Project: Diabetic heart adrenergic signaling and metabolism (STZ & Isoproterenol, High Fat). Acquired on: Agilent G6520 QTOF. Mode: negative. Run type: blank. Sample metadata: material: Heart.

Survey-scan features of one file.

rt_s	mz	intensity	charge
459	627.887	1.4e3	-
459	976.732	1.4e3	-
459	748.846	1.3e3	-
460	844.893	4.7e3	-
460	902.863	2.8e3	-
460	756.846	2.1e3	-
460	788.798	1.9e3	-
460	576.973	1.8e3	-
460	670.824	1.8e3	-
460	714.529	1.5e3	-
461	728.842	3.0e3	1
461	908.849	2.9e3	-
461	950.824	2.4e3	-
461	716.884	2.4e3	-
461	682.843	2.2e3	-
461	722.836	2.2e3	-
461	886.808	2.0e3	-
461	650.859	1.8e3	-
461	623.880	1.8e3	-
461	815.815	1.5e3	-
461	998.746	1.5e3	-
461	217.021	1.4e3	-
461	718.826	1.4e3	-
461	811.817	1.4e3	-
462	754.885	3.1e3	-
462	798.851	2.4e3	-
462	966.865	2.2e3	-
462	910.759	1.8e3	-
462	647.875	1.6e3	-
462	1032.796	1.6e3	-
462	821.848	1.6e3	-
462	828.789	1.6e3	-
462	745.865	1.6e3	-
462	1010.721	1.5e3	-
462	922.728	1.5e3	-
462	1000.747	1.3e3	-
463	698.858	2.4e3	-
463	944.771	1.7e3	-
463	856.801	1.6e3	-
463	874.784	1.6e3	-
463	289.051	1.6e3	-
463	894.784	1.4e3	-
464	658.875	2.9e3	-
464	810.823	2.5e3	-
464	60.014	2.4e3	-
464	780.828	2.2e3	-
464	710.826	1.9e3	-
464	838.801	1.7e3	-
464	1032.778	1.7e3	-
464	918.784	1.6e3	-
464	652.842	1.5e3	-
465	740.850	2.6e3	-
465	966.848	1.9e3	-
465	886.785	1.9e3	-
465	668.881	1.9e3	-
465	834.782	1.7e3	-
465	791.826	1.5e3	-
465	861.832	1.4e3	-
466	510.917	3.2e3	-
466	465.110	2.3e3	-
466	756.830	2.3e3	-
466	698.846	2.3e3	-
466	772.854	2.0e3	-
466	729.846	1.8e3	-
466	882.737	1.4e3	-
467	778.898	3.8e3	-
467	750.509	3.2e3	-
467	634.896	2.7e3	-
467	683.556	2.6e3	-
467	616.872	2.4e3	-
467	682.837	2.3e3	-
467	705.869	1.8e3	-
467	803.856	1.6e3	-
467	766.768	1.6e3	-
467	636.856	1.5e3	-
467	146.018	1.5e3	-
468	820.869	4.3e3	-
468	367.229	3.7e3	-
468	754.878	2.6e3	-
468	804.818	2.0e3	-
468	904.797	2.0e3	-
468	517.936	1.8e3	-
468	782.815	1.4e3	-
468	818.783	1.4e3	-
469	822.832	2.2e3	-
469	739.876	1.7e3	-
469	870.774	1.6e3	-
469	795.516	1.4e3	-
469	952.747	1.3e3	-
470	610.872	2.3e3	-
470	640.857	1.6e3	-
470	894.763	1.5e3	-
470	727.823	1.4e3	-
470	1058.678	1.4e3	-
471	705.489	2.7e3	-
471	690.870	2.5e3	-
471	850.817	2.1e3	-
471	892.806	2.1e3	-
471	775.808	1.6e3	-
471	637.190	1.5e3	-
